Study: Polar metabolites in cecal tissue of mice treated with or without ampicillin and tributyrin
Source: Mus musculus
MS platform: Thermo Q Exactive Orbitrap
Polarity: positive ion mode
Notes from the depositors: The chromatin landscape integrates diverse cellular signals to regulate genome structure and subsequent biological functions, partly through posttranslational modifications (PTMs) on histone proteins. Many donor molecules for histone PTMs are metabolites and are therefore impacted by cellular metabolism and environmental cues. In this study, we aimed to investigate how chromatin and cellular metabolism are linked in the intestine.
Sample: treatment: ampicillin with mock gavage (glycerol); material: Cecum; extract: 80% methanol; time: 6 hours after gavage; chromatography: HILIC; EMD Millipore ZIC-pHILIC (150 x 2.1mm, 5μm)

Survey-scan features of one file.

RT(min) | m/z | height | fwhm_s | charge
9.14 | 166.086 | 4.3e7 | 15 | 1
9.14 | 176.113 | 2.2e7 | 17 | -
9.14 | 120.081 | 7.6e6 | 15 | 1
9.14 | 118.122 | 1.1e6 | 8 | -
9.17 | 129.104 | 3.2e6 | 13 | -
9.17 | 175.110 | 1.9e6 | 17 | -
9.17 | 250.051 | 9.4e5 | 52 | -
9.20 | 85.028 | 3.5e6 | 13 | -
9.20 | 58.065 | 3.1e6 | 8 | -
9.20 | 321.202 | 9.3e5 | 13 | -
9.23 | 204.123 | 3.5e8 | 17 | 1
9.23 | 72.976 | 1.4e6 | 11 | -
9.23 | 235.165 | 1.3e6 | 13 | -
9.23 | 59.073 | 1.2e6 | 10 | -
9.23 | 119.083 | 1.2e6 | 19 | -
9.27 | 118.086 | 3.0e8 | 21 | 1
9.30 | 152.107 | 1.6e6 | 13 | -
9.33 | 146.117 | 5.9e7 | 15 | 1
9.33 | 72.977 | 1.4e6 | 21 | -
9.36 | 87.044 | 2.7e6 | 13 | -
9.39 | 220.118 | 1.0e7 | 15 | 1
9.42 | 132.102 | 1.0e8 | 17 | 1
9.42 | 139.119 | 2.6e7 | 17 | -
9.42 | 86.096 | 2.5e7 | 17 | 1
9.42 | 92.110 | 5.7e6 | 15 | -
9.42 | 138.116 | 1.0e6 | 17 | -
9.42 | 104.107 | 9.2e5 | 8 | -
9.46 | 194.084 | 1.7e6 | 107 | 1
9.46 | 130.086 | 1.3e6 | 31 | -
9.46 | 202.118 | 7.1e5 | 17 | -
9.52 | 90.091 | 2.5e6 | 21 | 1
9.53 | 493.281 | 1.1e6 | 29 | 1
9.53 | 613.282 | 7.6e5 | 21 | 1
9.55 | 86.060 | 1.2e6 | 25 | -
9.55 | 90.055 | 8.7e5 | 530 | -
9.58 | 122.096 | 3.0e7 | 13 | 1
9.58 | 94.065 | 9.8e5 | 13 | -
9.58 | 167.093 | 8.8e5 | 55 | -
9.61 | 190.107 | 1.6e6 | 157 | -
9.61 | 144.618 | 1.5e6 | 15 | -
9.62 | 537.169 | 2.0e6 | 13 | 1
9.65 | 137.046 | 3.8e7 | 15 | 1
9.65 | 269.088 | 1.5e7 | 17 | 1
9.65 | 165.076 | 2.3e6 | 19 | -
9.65 | 307.044 | 2.1e6 | 23 | 1
9.65 | 182.102 | 1.7e6 | 19 | 1
9.65 | 291.070 | 1.3e6 | 25 | 1
9.65 | 559.151 | 2.3e6 | 15 | 1
9.68 | 575.125 | 9.6e5 | 19 | 1
9.77 | 248.149 | 4.2e6 | 17 | 1
9.81 | 138.055 | 1.2e7 | 17 | 1
9.84 | 132.102 | 8.1e7 | 17 | 1
9.84 | 139.119 | 2.9e7 | 17 | -
9.84 | 86.096 | 2.6e7 | 17 | 1
9.84 | 92.110 | 8.4e6 | 17 | -
9.84 | 138.116 | 9.7e5 | 17 | -
9.96 | 222.097 | 7.3e5 | 52 | 1
10.06 | 162.076 | 7.1e6 | 15 | 1
10.06 | 224.113 | 1.1e6 | 19 | 1
10.06 | 101.107 | 8.9e5 | 13 | -
10.07 | 446.196 | 8.2e5 | 31 | 1
10.09 | 173.128 | 5.3e6 | 21 | 1
10.09 | 86.060 | 1.3e6 | 69 | -
10.09 | 116.070 | 1.0e6 | 23 | 1
10.09 | 141.066 | 9.7e5 | 17 | 1
10.19 | 114.055 | 7.7e5 | 15 | -
10.25 | 294.154 | 9.4e5 | 32 | -
10.25 | 129.138 | 8.0e5 | 40 | 1
10.26 | 487.178 | 1.9e6 | 13 | 1
10.28 | 112.050 | 4.0e6 | 17 | 1
10.28 | 244.093 | 3.6e6 | 17 | 1
10.28 | 88.112 | 2.6e6 | 15 | 1
10.28 | 266.075 | 6.7e5 | 19 | 1
10.38 | 178.134 | 2.9e6 | 15 | 1
10.41 | 108.081 | 7.7e6 | 11 | 1
10.41 | 204.087 | 1.4e6 | 54 | -
10.44 | 189.123 | 2.2e6 | 15 | 1
10.51 | 150.058 | 4.4e7 | 19 | 1
10.51 | 133.032 | 5.7e6 | 17 | 1
10.51 | 104.053 | 4.3e6 | 17 | 1
10.54 | 156.072 | 2.5e7 | 17 | -
10.54 | 104.070 | 1.6e7 | 94 | 1
10.54 | 205.097 | 9.5e6 | 15 | 1
10.54 | 188.070 | 3.2e6 | 15 | 1
10.54 | 138.049 | 2.7e6 | 17 | 1
10.54 | 109.063 | 2.3e6 | 17 | -
10.54 | 282.120 | 2.1e6 | 17 | 1
10.54 | 158.068 | 1.1e6 | 17 | -
10.54 | 155.069 | 1.0e6 | 19 | -
10.54 | 244.079 | 9.6e5 | 25 | -
10.57 | 212.095 | 1.6e7 | 105 | 1
10.57 | 166.072 | 1.2e6 | 17 | 1
10.67 | 115.123 | 1.3e6 | 23 | 1
10.67 | 148.133 | 6.9e5 | 12 | 1
10.70 | 198.124 | 3.4e6 | 17 | 1
10.70 | 250.051 | 3.3e6 | 42 | 1
10.70 | 234.077 | 2.3e6 | 40 | 1
10.73 | 130.086 | 1.4e7 | 15 | 1
10.79 | 148.097 | 1.2e6 | 19 | -
10.83 | 74.096 | 5.5e6 | 14 | 1
10.92 | 160.097 | 1.9e6 | 15 | 1
10.92 | 59.060 | 1.2e6 | 67 | -
10.96 | 87.092 | 4.0e6 | 10 | 1
10.99 | 118.086 | 3.1e7 | 19 | 1
10.99 | 72.081 | 5.6e6 | 19 | -
10.99 | 100.112 | 4.4e6 | 23 | 1
10.99 | 121.081 | 1.5e6 | 19 | -
10.99 | 77.091 | 1.3e6 | 19 | -
10.99 | 101.107 | 9.5e5 | 23 | -
11.02 | 116.070 | 1.7e8 | 17 | 1
11.02 | 122.084 | 4.6e7 | 17 | -
11.02 | 70.065 | 5.9e6 | 15 | -
11.02 | 124.100 | 5.4e6 | 19 | -
11.02 | 75.075 | 1.8e6 | 15 | -
11.02 | 143.118 | 9.9e5 | 10 | -
11.02 | 203.139 | 8.7e5 | 27 | -
11.02 | 117.067 | 6.8e5 | 19 | -
11.05 | 72.978 | 1.7e6 | 15 | -
11.12 | 104.107 | 1.5e9 | 12 | 1
11.12 | 105.110 | 8.2e7 | 12 | 1
11.12 | 58.065 | 4.1e6 | 12 | -
11.12 | 72.977 | 2.7e6 | 12 | -
11.12 | 207.207 | 1.5e6 | 8 | -
11.12 | 59.073 | 9.2e5 | 12 | -
11.18 | 265.112 | 7.6e5 | 13 | -
11.24 | 60.081 | 1.3e8 | 12 | 1
11.24 | 86.096 | 1.7e6 | 14 | -
11.31 | 126.102 | 8.1e5 | 12 | -
11.31 | 87.092 | 7.4e5 | 12 | -
11.34 | 284.099 | 9.0e5 | 17 | -
11.34 | 322.055 | 9.0e5 | 19 | 1
11.34 | 73.076 | 8.2e5 | 12 | -
11.37 | 170.092 | 7.3e6 | 14 | 1
11.37 | 234.077 | 1.7e6 | 25 | 1
11.37 | 267.134 | 1.6e6 | 19 | 1
11.37 | 164.092 | 8.9e5 | 14 | 1
11.37 | 134.117 | 7.4e5 | 12 | -
11.37 | 198.087 | 7.0e5 | 14 | 1
11.40 | 212.095 | 9.4e6 | 17 | 1
11.40 | 90.091 | 7.4e6 | 10 | -
11.40 | 171.113 | 2.3e6 | 23 | 1
11.40 | 143.081 | 1.6e6 | 15 | 1
11.44 | 146.081 | 2.4e6 | 15 | 1
11.44 | 148.097 | 1.1e6 | 17 | -
11.50 | 58.065 | 9.2e5 | 10 | -
11.57 | 106.086 | 1.6e7 | 12 | 1
11.57 | 163.110 | 1.0e6 | 17 | -
11.60 | 162.112 | 2.9e8 | 15 | 1
11.60 | 137.071 | 9.3e5 | 12 | -
11.60 | 72.977 | 7.4e5 | 8 | -
11.63 | 160.133 | 3.8e7 | 17 | 1
11.66 | 59.060 | 3.1e7 | 10 | 1
11.66 | 104.107 | 2.3e6 | 29 | -
11.66 | 72.978 | 8.1e5 | 15 | -
11.73 | 146.117 | 1.6e7 | 17 | 1
11.76 | 60.081 | 1.0e6 | 23 | -
11.76 | 134.081 | 7.1e5 | 43 | -
11.79 | 122.081 | 2.7e7 | 14 | 1
11.79 | 151.035 | 1.4e6 | 27 | 1
11.82 | 190.107 | 2.4e6 | 17 | 1
11.98 | 224.113 | 1.3e6 | 16 | 1
12.02 | 86.060 | 1.3e6 | 31 | -
12.08 | 118.086 | 1.6e7 | 21 | 1
12.08 | 104.070 | 1.3e7 | 31 | 1
12.08 | 100.076 | 1.1e6 | 17 | 1
12.08 | 213.098 | 7.1e5 | 31 | -
12.11 | 182.081 | 7.1e6 | 12 | 1
12.11 | 192.108 | 4.2e6 | 12 | -
12.11 | 205.068 | 3.8e6 | 14 | 1
12.11 | 165.055 | 6.8e5 | 12 | 1
12.15 | 139.050 | 4.0e6 | 14 | 1
12.15 | 256.081 | 6.3e5 | 14 | 1
12.18 | 117.066 | 9.8e5 | 23 | 1
12.18 | 164.128 | 9.2e5 | 8 | 1
12.18 | 293.063 | 8.8e5 | 14 | 1
12.21 | 137.071 | 3.0e7 | 10 | 1
12.24 | 202.228 | 7.4e5 | 14 | 1
12.44 | 160.076 | 8.4e6 | 18 | 1
12.44 | 177.102 | 6.2e6 | 18 | 1
12.50 | 175.108 | 1.5e6 | 16 | 1
12.54 | 170.092 | 1.7e6 | 14 | 1
12.63 | 127.050 | 1.8e6 | 14 | 1
12.63 | 59.060 | 1.3e6 | 31 | 1
12.67 | 144.982 | 8.2e5 | 33 | -
12.70 | 86.060 | 1.2e6 | 31 | -
12.77 | 234.077 | 9.1e5 | 23 | 1
12.80 | 88.076 | 1.9e6 | 41 | -
12.80 | 174.087 | 1.2e6 | 18 | 1
12.83 | 276.191 | 1.1e6 | 12 | 1
12.90 | 280.092 | 6.0e6 | 11 | 1
12.90 | 296.066 | 5.4e6 | 13 | 1
12.90 | 491.180 | 6.4e5 | 9 | 1
12.93 | 362.083 | 1.2e6 | 17 | -
12.96 | 258.110 | 1.7e8 | 17 | 1
12.96 | 104.107 | 3.1e6 | 17 | 1
12.96 | 262.103 | 2.5e6 | 13 | 2
12.96 | 284.106 | 2.1e6 | 19 | 1
12.96 | 261.605 | 6.6e5 | 13 | -
12.96 | 537.195 | 9.0e6 | 11 | 1
12.96 | 553.168 | 4.1e6 | 11 | 1
